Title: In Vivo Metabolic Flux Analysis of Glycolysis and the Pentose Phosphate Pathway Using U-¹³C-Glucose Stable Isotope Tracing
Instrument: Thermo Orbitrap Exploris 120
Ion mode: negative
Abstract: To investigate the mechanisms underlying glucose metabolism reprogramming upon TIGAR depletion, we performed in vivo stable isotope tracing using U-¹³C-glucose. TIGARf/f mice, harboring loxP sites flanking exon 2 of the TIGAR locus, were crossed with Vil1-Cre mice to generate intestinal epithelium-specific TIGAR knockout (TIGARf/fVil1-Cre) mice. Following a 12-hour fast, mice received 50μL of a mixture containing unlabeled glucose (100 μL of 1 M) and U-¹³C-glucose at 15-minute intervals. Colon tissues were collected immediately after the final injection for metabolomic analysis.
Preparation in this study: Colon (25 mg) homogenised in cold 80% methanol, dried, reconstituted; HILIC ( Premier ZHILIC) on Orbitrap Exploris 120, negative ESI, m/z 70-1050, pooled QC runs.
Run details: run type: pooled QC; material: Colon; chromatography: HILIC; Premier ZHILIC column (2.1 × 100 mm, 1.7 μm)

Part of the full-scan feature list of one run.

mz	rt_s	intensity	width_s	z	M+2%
700.079	292	2.5e5	3	-	-
979.174	292	4.3e4	3	-	-
957.188	292	3.9e4	3	-	-
458.083	292	3.8e4	2	-	-
944.311	292	3.3e4	3	-	-
723.060	292	2.9e4	3	-	-
522.000	292	2.6e4	3	-	-
966.464	292	2.6e4	4	1	-
406.092	292	2.1e4	2	-	-
480.091	292	2.1e4	2	-	-
774.143	292	2.0e4	3	-	-
720.071	293	2.7e5	3	1	-
608.150	293	1.6e5	4	1	10
486.022	293	9.4e4	3	1	-
480.065	293	7.2e4	3	-	-
527.072	293	5.9e4	4	-	-
764.111	293	4.5e4	3	-	-
973.083	293	4.4e4	3	1	-
630.200	293	4.1e4	3	-	-
695.120	293	3.3e4	3	-	-
960.107	293	3.2e4	2	-	-
717.102	293	2.9e4	2	-	-
600.135	293	2.6e4	4	-	-
496.039	293	2.4e4	2	-	-
566.985	293	2.4e4	3	-	-
733.075	293	2.2e4	3	-	-
763.350	293	2.0e4	3	-	-
800.269	293	2.0e4	5	-	-
533.089	293	2.6e5	4	1	68
759.243	293	2.4e5	3	1	10
786.100	293	2.0e5	4	1	-
556.164	293	1.7e5	5	1	-
802.073	293	1.1e5	4	1	21
848.279	293	9.5e4	2	1	-
1023.137	293	8.9e4	4	1	-
543.113	293	7.1e4	5	1	-
617.209	293	6.2e4	2	-	-
1039.111	293	5.3e4	5	-	-
548.293	293	4.5e4	4	1	-
852.130	293	4.4e4	2	1	-
702.221	293	4.2e4	4	-	-
565.036	293	4.0e4	4	-	-
788.049	293	3.6e4	3	-	-
743.249	293	3.4e4	5	-	-
529.226	293	3.0e4	3	-	-
520.225	293	3.0e4	2	-	-
780.150	293	2.7e4	4	-	-
539.149	293	2.7e4	2	-	-
758.168	293	2.6e4	3	-	-
932.157	293	2.4e4	3	-	-
551.063	293	2.2e4	4	-	-
880.151	293	2.0e4	3	-	-
597.191	294	1.9e5	2	1	-
435.173	294	1.8e5	2	-	-
631.066	294	1.3e5	5	-	-
778.168	294	8.6e4	1	-	-
762.195	294	8.4e4	2	-	-
571.045	294	6.7e4	5	-	-
740.213	294	6.6e4	2	-	-
509.045	294	6.3e4	5	-	-
468.034	294	5.5e4	2	-	-
713.069	294	5.5e4	2	-	-
462.174	294	5.4e4	3	-	-
418.092	294	5.3e4	4	1	-
561.131	294	4.8e4	4	1	-
607.183	294	4.8e4	2	-	-
476.152	294	4.1e4	2	1	-
946.327	294	4.0e4	3	-	-
503.177	294	4.0e4	2	-	-
607.022	294	3.5e4	5	-	-
565.095	294	3.4e4	3	-	-
552.038	294	3.4e4	5	-	-
484.008	294	3.0e4	2	-	-
490.016	294	2.5e4	2	-	-
796.126	294	2.2e4	4	-	-
525.158	294	2.4e5	2	1	-
735.231	294	2.1e5	4	1	22
547.140	294	1.4e5	2	1	-
563.114	294	1.0e5	2	1	-
541.132	294	8.3e4	2	1	-
800.151	294	6.3e4	2	-	-
784.177	294	6.1e4	2	-	-
864.261	294	5.1e4	3	1	21
645.116	294	3.7e4	2	-	-
790.171	294	2.8e4	3	1	-
581.069	294	2.3e4	3	-	-
476.031	294	2.3e4	2	-	-
580.165	294	2.2e4	3	-	-
629.143	294	2.2e4	2	-	-
726.305	294	2.0e4	2	-	-
407.096	295	1.5e5	3	1	-
708.213	295	1.4e5	3	1	32
508.108	295	2.1e4	3	-	-
983.345	295	2.0e4	2	1	-
445.131	295	1.8e5	3	1	5
418.112	295	9.4e4	3	1	32
392.105	295	9.4e4	3	1	-
876.310	295	5.6e4	5	1	13
599.229	295	5.0e4	2	1	-
754.239	295	4.3e4	3	1	10
621.213	295	4.0e4	2	-	-
635.203	295	3.6e4	3	1	-
408.079	295	3.1e4	3	-	-
643.193	295	3.1e4	2	-	-
659.167	295	2.8e4	2	-	-
770.211	295	2.4e4	3	1	-
637.185	295	2.4e4	2	-	-
430.061	295	2.3e4	3	-	-
474.109	295	2.2e4	3	-	-
414.087	295	2.0e4	3	-	-
657.185	296	2.7e4	3	-	-
794.269	296	2.2e4	3	1	-
673.160	296	2.0e4	2	-	-
809.342	296	3.9e4	5	1	12
655.151	298	1.2e5	3	1	6
694.129	298	5.1e4	3	1	7
677.132	298	3.3e4	3	1	-
565.053	299	2.2e4	6	2	-
546.075	299	4.5e4	8	2	-
463.012	299	2.2e4	6	-	-
557.066	300	2.4e4	7	2	-
554.062	300	2.2e4	6	1	-
612.023	301	3.5e4	2	-	-
432.043	301	1.4e5	2	1	-
448.018	301	1.4e5	2	-	-
535.585	301	7.8e4	25	2	-
530.021	301	7.0e4	1	-	-
768.102	301	6.6e4	2	-	-
784.076	301	6.6e4	2	-	-
463.992	301	5.0e4	2	-	-
708.294	301	4.7e4	2	1	-
413.036	301	4.5e4	2	-	-
514.047	301	4.4e4	2	-	-
545.995	301	3.6e4	1	-	-
423.973	301	3.3e4	1	-	-
634.093	301	2.9e4	2	-	-
508.029	301	2.8e4	1	-	-
837.020	301	2.8e4	1	-	-
627.997	301	2.6e4	2	-	-
866.079	301	2.3e4	1	-	-
485.973	301	2.3e4	1	-	-
1024.143	301	2.1e5	2	1	-
711.053	301	1.9e5	2	1	-
717.061	301	1.4e5	1	1	-
1008.171	301	1.2e5	2	-	-
480.093	301	9.9e4	2	-	-
733.035	301	8.5e4	2	-	-
701.087	301	8.1e4	1	-	-
1037.146	301	7.9e4	2	-	-
504.263	301	6.5e4	5	-	-
427.983	301	5.3e4	2	-	-
739.042	301	4.2e4	2	-	-
625.257	301	3.7e4	3	-	-
771.074	301	2.8e4	1	-	-
401.991	301	2.8e4	2	-	-
815.033	301	2.6e4	2	-	-
749.007	301	2.5e4	1	-	-
467.175	301	2.4e4	1	-	-
442.000	301	2.3e4	2	-	-
702.072	302	2.2e5	3	1	15
1031.137	302	1.9e5	2	1	-
689.069	302	1.8e5	2	1	52
596.138	302	1.8e5	2	1	-
996.148	302	1.6e5	2	1	-
1018.134	302	1.6e5	3	1	-
1040.116	302	1.5e5	2	-	-
840.320	302	1.0e5	3	-	-
404.044	302	8.0e4	5	-	-
692.060	302	7.1e4	2	-	-
612.111	302	6.7e4	4	-	-
487.147	302	5.6e4	5	-	-
582.142	302	4.5e4	3	-	-
941.174	302	4.1e4	2	-	-
573.234	302	3.7e4	2	-	-
958.195	302	2.8e5	2	1	-
404.006	302	1.9e5	5	-	-
671.076	302	1.5e5	3	1	-
942.223	302	1.3e5	2	-	-
1042.138	302	6.0e4	2	-	-
976.162	302	5.6e4	2	-	-
454.113	302	4.8e4	5	-	-
1014.116	302	3.4e4	2	-	-
669.079	303	2.2e5	3	-	-
670.077	303	1.8e5	3	-	-
574.156	303	1.3e5	3	-	-
600.263	303	4.9e4	5	-	-
1049.131	303	3.5e4	5	-	-
1033.161	303	1.7e5	2	1	-
550.128	303	6.0e4	4	-	-
960.222	304	2.7e5	3	1	-
677.084	304	1.4e5	4	1	-
1016.140	304	8.8e4	3	-	-
710.057	304	5.8e4	3	-	-
535.151	304	4.5e4	3	-	-
414.083	304	3.8e4	6	-	-
392.113	304	3.7e4	5	-	-
1011.177	304	2.5e5	3	1	-
406.021	304	2.1e5	7	1	-
424.033	304	1.5e5	4	-	-
572.231	304	1.2e5	6	-	-
448.004	304	7.0e4	2	-	-
809.340	304	5.5e4	4	-	-
638.079	304	4.0e4	3	-	-
606.914	304	3.4e4	8	-	-
443.986	305	2.3e5	4	1	-
753.087	305	6.1e4	3	-	-
556.093	305	5.7e4	3	-	-
709.058	305	4.7e4	4	-	-
1020.158	305	2.6e5	5	1	-
523.958	305	1.9e5	3	1	-
666.143	305	1.1e5	2	-	-
668.192	305	9.1e4	3	-	-
444.022	305	8.8e4	4	-	-
682.127	305	8.1e4	2	-	-
1006.186	305	6.6e4	5	-	-
810.245	305	6.0e4	3	-	-
572.125	305	4.6e4	3	-	-
434.086	305	3.8e4	6	-	-
643.090	305	2.7e4	8	-	-
428.059	306	2.6e5	3	1	-
418.001	306	2.2e5	2	1	-
651.142	306	2.1e5	2	1	-
737.083	306	1.7e5	2	1	-
753.052	306	1.1e5	2	-	-
729.050	306	8.3e4	2	-	-
735.059	306	8.3e4	2	-	-
673.230	306	7.2e4	7	-	-
1036.132	306	5.9e4	5	-	-
719.085	306	5.2e4	2	-	-
532.044	306	4.9e4	2	-	-
717.066	306	3.7e4	2	-	-
450.041	306	1.4e5	2	-	-
466.015	306	8.5e4	3	-	-
1026.169	306	8.1e4	5	-	-
695.086	306	6.6e4	3	-	-
875.255	306	4.4e4	2	-	-
846.072	307	2.5e5	2	1	-
919.304	307	8.0e4	4	-	-
443.125	307	7.2e4	4	-	-
431.033	307	6.3e4	2	-	-
909.096	307	6.0e4	2	-	-
528.192	307	3.2e4	2	-	-
415.076	307	2.7e4	2	-	-
692.112	307	2.5e5	2	-	-
480.030	307	2.4e5	2	-	-
1007.139	307	2.4e5	3	1	-
728.151	307	2.0e5	3	1	-
1047.118	307	1.5e5	3	-	-
866.159	307	1.3e5	4	1	-
1013.146	307	1.3e5	2	-	-
432.576	307	1.1e5	3	2	-
1029.120	307	1.1e5	2	1	-
496.004	307	5.7e4	2	-	-
754.088	307	4.4e4	3	-	-
421.065	307	4.1e4	2	-	-
744.104	308	1.9e5	3	1	39
887.116	308	1.6e5	3	-	-
615.154	308	1.5e5	4	1	-
700.057	308	1.2e5	3	-	-
711.983	308	1.1e5	4	-	-
462.033	308	8.8e4	3	-	-
644.038	308	8.2e4	3	-	-
660.012	308	8.0e4	2	-	-
720.058	308	6.2e4	3	-	-
782.059	308	4.6e4	4	-	-
398.960	308	4.2e4	4	-	-
485.081	308	4.1e4	2	-	-
747.078	308	3.8e4	3	-	-
603.049	308	2.4e4	2	-	-
946.023	308	1.9e5	3	-	-
847.138	308	1.9e5	3	1	-
696.010	308	1.0e5	3	-	-
638.025	308	7.5e4	3	-	-
725.097	308	7.0e4	3	-	-
442.015	308	4.4e4	4	-	-
467.174	308	2.3e4	5	-	-
930.049	308	2.5e5	3	1	-
908.067	308	2.3e5	3	1	-
762.026	308	1.3e5	3	1	-
441.069	308	5.7e4	5	-	-
576.030	308	5.7e4	2	-	-
405.048	308	4.5e4	7	-	-
855.126	308	4.5e4	4	-	-
967.185	308	4.5e4	3	-	-
948.027	308	4.3e4	3	-	-
452.984	308	3.7e4	2	-	-
408.011	309	2.5e5	4	-	-
932.630	309	2.0e5	2	2	-
698.180	309	1.2e5	3	-	-
579.063	309	1.1e5	2	-	-
453.101	309	9.8e4	3	-	-
500.004	309	7.4e4	4	-	-
421.157	309	6.9e4	3	-	-
601.077	309	5.9e4	2	-	-
421.020	309	5.9e4	3	-	-
589.121	309	5.5e4	2	-	-
1012.633	309	5.1e4	2	-	-
876.309	309	4.8e4	4	-	-
423.058	309	4.0e4	6	-	-
945.147	309	1.9e5	3	1	-
460.025	309	1.4e5	4	-	-
518.015	309	1.3e5	4	-	-
690.001	309	1.3e5	4	1	-
426.022	309	1.2e5	7	-	-
834.061	309	1.1e5	3	1	-
436.893	309	1.0e5	3	-	-
478.077	309	8.2e4	3	-	-
451.096	309	5.9e4	2	-	-
961.997	309	5.3e4	3	-	-
418.882	309	5.2e4	2	-	-
866.638	309	5.0e4	5	-	-
393.017	309	4.6e4	2	-	-
787.113	309	4.3e4	4	-	-
1005.147	309	4.3e4	3	-	-
1002.097	309	3.6e4	4	-	-
558.063	309	3.1e4	5	-	-
611.144	309	2.9e4	7	-	-
397.226	309	2.7e4	8	-	-
853.118	310	1.9e5	2	1	-
869.091	310	1.6e5	2	-	-
981.083	310	1.6e5	2	-	-
965.108	310	1.4e5	2	-	-
709.088	310	1.3e5	2	-	-
725.062	310	8.1e4	2	-	-
1004.645	310	7.7e4	3	-	-
867.073	310	7.5e4	2	-	-
515.090	310	5.6e4	2	-	-
650.215	310	1.1e5	2	-	-
738.177	310	6.3e4	3	-	-
393.075	310	4.8e4	4	-	-
464.054	311	1.8e5	2	1	-
556.084	311	1.7e5	2	-	-
703.039	311	1.7e5	3	-	-
578.124	311	1.3e5	4	-	-
504.963	311	9.8e4	4	1	-
486.953	311	8.1e4	3	-	-
776.055	311	6.1e4	2	-	-
478.006	311	6.0e4	2	-	-
496.003	311	4.0e4	3	-	-
431.005	311	3.6e4	3	-	-
754.073	311	2.2e5	2	-	-
738.100	311	2.2e5	2	1	-
541.115	311	2.0e5	4	-	-
836.080	311	1.7e5	3	1	-
642.084	311	1.4e5	4	-	-
732.081	311	1.3e5	2	1	-
719.013	311	1.2e5	5	1	-
477.009	311	8.9e4	3	-	-
476.011	311	8.5e4	2	-	-
852.054	311	6.7e4	4	-	-
752.052	311	5.1e4	2	-	-
598.139	311	4.1e4	3	-	-
770.044	311	3.7e4	3	-	-
589.039	312	2.2e5	3	1	-
625.060	312	1.1e5	3	-	-
750.054	312	8.7e4	2	-	-
607.049	312	7.9e4	3	-	-
932.104	312	6.9e4	2	-	-
955.087	312	6.6e4	1	-	-
971.066	312	4.8e4	2	-	-
910.085	312	4.6e4	2	-	-
681.056	312	3.8e4	2	-	-
1034.118	312	3.7e4	3	-	-
665.029	312	3.7e4	4	-	-
858.058	312	3.6e4	3	-	-
624.151	312	2.6e4	2	-	-
897.039	312	2.4e5	2	1	26
916.128	312	1.7e5	2	1	-
892.121	312	1.7e5	3	1	21
877.046	312	1.5e5	2	-	-
555.068	312	1.5e5	2	-	-
489.010	312	1.4e5	3	-	-
507.021	312	8.6e4	3	-	-
582.145	312	6.8e4	3	-	-
998.277	312	6.3e4	4	1	-
900.029	312	5.7e4	2	-	-
715.991	312	3.2e4	2	-	-
667.015	312	3.1e4	2	-	-
400.918	312	3.1e4	3	-	-
758.066	312	2.7e4	2	-	-
461.086	312	2.1e4	3	-	-
608.149	313	2.3e5	5	1	10
736.040	313	2.0e5	2	1	46
450.940	313	1.9e5	2	1	-
461.995	313	1.8e5	2	-	-
462.993	313	1.8e5	2	-	-
758.023	313	1.4e5	2	-	-
1036.082	313	1.4e5	2	-	-
759.021	313	1.2e5	2	1	-
795.140	313	1.2e5	4	1	-
718.067	313	1.1e5	2	-	-
473.050	313	1.1e5	3	-	-
543.133	313	9.2e4	2	-	-
1020.111	313	8.9e4	2	-	-
625.101	313	8.6e4	2	-	-
463.990	313	8.4e4	2	-	-
756.031	313	8.3e4	2	-	-
426.161	313	8.2e4	4	-	-
898.129	313	7.8e4	3	1	-
673.092	313	7.1e4	4	-	-
